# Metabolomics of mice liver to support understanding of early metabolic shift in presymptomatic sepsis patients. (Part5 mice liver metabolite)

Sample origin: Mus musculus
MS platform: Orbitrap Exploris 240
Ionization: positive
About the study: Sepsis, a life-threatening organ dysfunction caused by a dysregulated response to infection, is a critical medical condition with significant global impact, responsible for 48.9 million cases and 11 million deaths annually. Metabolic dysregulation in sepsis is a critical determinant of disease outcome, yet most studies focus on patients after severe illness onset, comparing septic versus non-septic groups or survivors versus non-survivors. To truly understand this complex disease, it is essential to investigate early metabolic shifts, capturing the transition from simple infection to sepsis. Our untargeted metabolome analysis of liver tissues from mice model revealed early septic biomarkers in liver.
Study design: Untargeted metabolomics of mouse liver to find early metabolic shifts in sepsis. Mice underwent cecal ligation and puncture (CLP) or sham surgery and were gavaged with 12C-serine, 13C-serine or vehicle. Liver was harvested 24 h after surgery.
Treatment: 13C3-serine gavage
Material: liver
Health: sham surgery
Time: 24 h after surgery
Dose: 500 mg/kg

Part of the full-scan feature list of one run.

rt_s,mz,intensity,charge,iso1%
428,821.708,7.6e5,-,-
428,97.076,6.2e5,-,-
428,844.794,4.9e5,-,-
428,301.162,4.4e5,-,-
428,766.412,3.6e5,-,-
428,752.070,3.5e5,-,-
428,757.063,2.8e5,-,-
428,850.453,2.8e5,-,-
429,807.203,1.1e6,-,-
429,740.411,7.2e5,-,-
429,555.355,6.7e5,-,-
429,675.968,6.7e5,-,-
429,806.953,6.3e5,2,119
429,229.143,5.4e5,-,-
429,724.255,5.2e5,-,-
429,752.188,4.7e5,-,-
429,724.401,4.3e5,-,-
429,913.496,2.8e5,-,-
429,847.067,2.5e5,-,-
430,750.740,1.9e6,-,-
430,675.366,1.7e6,2,67
430,764.857,1.7e6,-,-
430,844.206,1.7e6,-,-
430,688.270,1.5e6,-,-
430,675.767,1.4e6,-,-
430,688.471,1.4e6,-,-
430,750.183,1.3e6,-,-
430,750.852,1.3e6,-,-
430,764.633,1.3e6,3,126
430,844.080,1.2e6,-,-
430,688.672,1.2e6,-,-
430,860.337,1.0e6,-,-
430,843.956,9.7e5,2,84
430,752.850,8.7e5,-,-
430,614.152,8.1e5,-,-
430,765.191,7.8e5,-,-
430,677.766,7.7e5,-,-
430,675.266,7.6e5,-,-
430,614.243,6.7e5,-,-
430,860.212,6.6e5,2,83
430,761.417,5.2e5,-,-
430,752.738,4.9e5,-,-
430,455.739,4.9e5,-,-
430,767.076,4.7e5,3,72
430,680.958,4.7e5,-,-
430,751.964,3.8e5,3,98
430,767.188,3.6e5,-,-
430,169.122,2.8e5,-,-
430,716.610,1.7e6,3,91
430,699.780,1.5e6,-,-
430,699.880,1.5e6,-,-
430,777.421,1.5e6,-,-
430,777.311,1.4e6,3,89
430,688.371,1.4e6,-,-
430,688.571,1.4e6,-,-
430,716.721,1.4e6,-,-
430,645.149,9.7e5,-,-
430,844.331,9.1e5,-,-
430,699.679,9.0e5,-,-
430,227.175,9.0e5,-,-
430,373.245,8.9e5,-,-
430,702.492,8.9e5,-,-
430,860.461,7.6e5,-,-
430,717.055,7.5e5,-,-
430,764.524,7.2e5,-,-
430,645.050,7.2e5,-,-
430,645.350,6.9e5,-,-
430,865.475,6.7e5,3,107
430,688.170,6.5e5,-,-
430,688.771,5.9e5,-,-
430,844.582,5.8e5,-,-
430,777.089,5.1e5,-,-
430,107.085,3.5e5,-,-
431,685.826,1.8e6,-,-
431,959.752,1.8e6,-,-
431,685.396,1.7e6,-,-
431,959.151,1.7e6,-,-
431,806.186,1.5e6,-,-
431,733.061,1.5e6,3,75
431,777.531,1.3e6,-,-
431,659.856,1.2e6,-,-
431,806.313,1.2e6,-,-
431,378.239,1.1e6,-,-
431,959.953,1.1e6,-,-
431,685.969,1.0e6,-,-
431,699.579,9.2e5,2,71
431,824.567,8.1e5,-,-
431,702.381,8.0e5,-,-
431,524.761,7.6e5,-,-
431,645.250,7.5e5,-,-
431,699.980,7.4e5,-,-
431,717.166,7.4e5,-,-
431,702.603,7.3e5,-,-
431,777.755,7.2e5,-,-
431,782.955,7.1e5,-,-
431,958.950,6.0e5,-,-
431,74.096,6.0e5,-,-
431,732.839,5.8e5,-,-
431,824.441,5.7e5,-,-
431,805.932,5.1e5,-,-
431,874.473,4.8e5,-,-
431,599.381,4.6e5,-,-
431,645.450,4.5e5,-,-
431,686.112,4.3e5,-,-
431,808.448,4.2e5,2,91
431,921.214,3.4e5,-,-
431,819.429,3.1e5,-,-
431,779.203,2.3e5,-,-
432,672.784,1.8e6,-,-
432,733.172,1.7e6,-,-
432,710.988,1.6e6,-,-
432,789.874,1.5e6,3,79
432,711.188,1.4e6,-,-
432,711.089,1.3e6,-,-
432,789.985,1.3e6,-,-
432,672.985,1.3e6,-,-
432,732.950,1.2e6,-,-
432,789.763,1.1e6,3,119
432,710.888,1.0e6,2,87
432,806.437,1.0e6,-,-
432,806.563,9.8e5,-,-
432,560.654,9.7e5,-,-
432,567.815,9.2e5,-,-
432,921.502,8.9e5,-,-
432,711.288,8.8e5,-,-
432,660.056,8.6e5,-,-
432,921.358,8.2e5,-,-
432,842.972,7.5e5,-,-
432,921.643,6.2e5,-,-
432,824.696,5.7e5,-,-
432,806.687,5.6e5,-,-
432,843.224,5.4e5,-,-
432,845.975,4.4e5,-,-
432,888.858,3.7e5,-,-
432,884.492,3.4e5,-,-
432,833.693,3.4e5,-,-
432,783.411,2.8e5,-,-
432,163.977,2.7e5,-,-
432,839.976,1.7e6,-,-
432,672.183,1.5e6,1,44
432,698.412,9.8e5,3,128
432,560.487,7.4e5,-,-
432,770.404,6.6e5,1,47
432,858.237,5.4e5,-,-
432,888.485,5.2e5,-,-
432,845.722,4.3e5,-,-
432,888.732,4.2e5,-,-
432,686.591,4.1e5,-,-
432,273.167,3.3e5,-,-
432,833.452,2.8e5,-,-
433,756.630,1.1e6,-,-
433,756.828,8.1e5,-,-
433,857.986,7.7e5,-,-
433,686.793,5.7e5,-,-
433,759.702,3.2e5,-,-
434,315.168,1.6e6,-,-
434,749.758,9.8e5,3,71
434,673.368,9.1e5,3,124
434,825.464,7.5e5,-,-
434,830.051,5.5e5,-,-
434,830.446,4.4e5,-,-
434,898.491,4.2e5,-,-
434,167.107,3.4e5,-,-
434,709.553,1.4e6,-,-
434,710.413,1.3e6,-,-
434,177.112,1.1e6,-,-
434,103.039,1.1e6,-,-
434,199.094,1.0e6,-,-
434,825.212,6.6e5,-,-
434,837.132,6.1e5,-,-
434,818.135,5.4e5,3,183
434,925.271,5.3e5,-,-
434,925.521,4.4e5,-,-
434,837.301,4.2e5,-,-
434,831.978,3.5e5,-,-
434,717.684,3.4e5,-,-
434,101.060,3.2e5,-,-
434,763.407,2.4e5,-,-
435,711.699,1.7e6,-,-
435,746.996,1.7e6,-,-
435,870.826,1.7e6,3,126
435,712.128,1.6e6,-,-
435,871.328,1.5e6,-,-
435,746.566,1.4e6,-,-
435,747.139,1.2e6,-,-
435,155.047,1.1e6,-,-
435,712.272,9.7e5,-,-
435,686.391,8.5e5,-,-
435,818.308,7.3e5,3,114
435,861.488,6.5e5,-,-
435,871.661,5.9e5,-,-
435,746.424,5.9e5,-,-
435,741.841,5.7e5,-,-
435,649.111,5.7e5,-,-
435,747.283,5.5e5,-,-
435,870.659,5.4e5,-,-
435,741.984,5.1e5,-,-
435,689.392,5.1e5,-,-
435,909.830,4.2e5,-,-
435,649.361,4.1e5,-,-
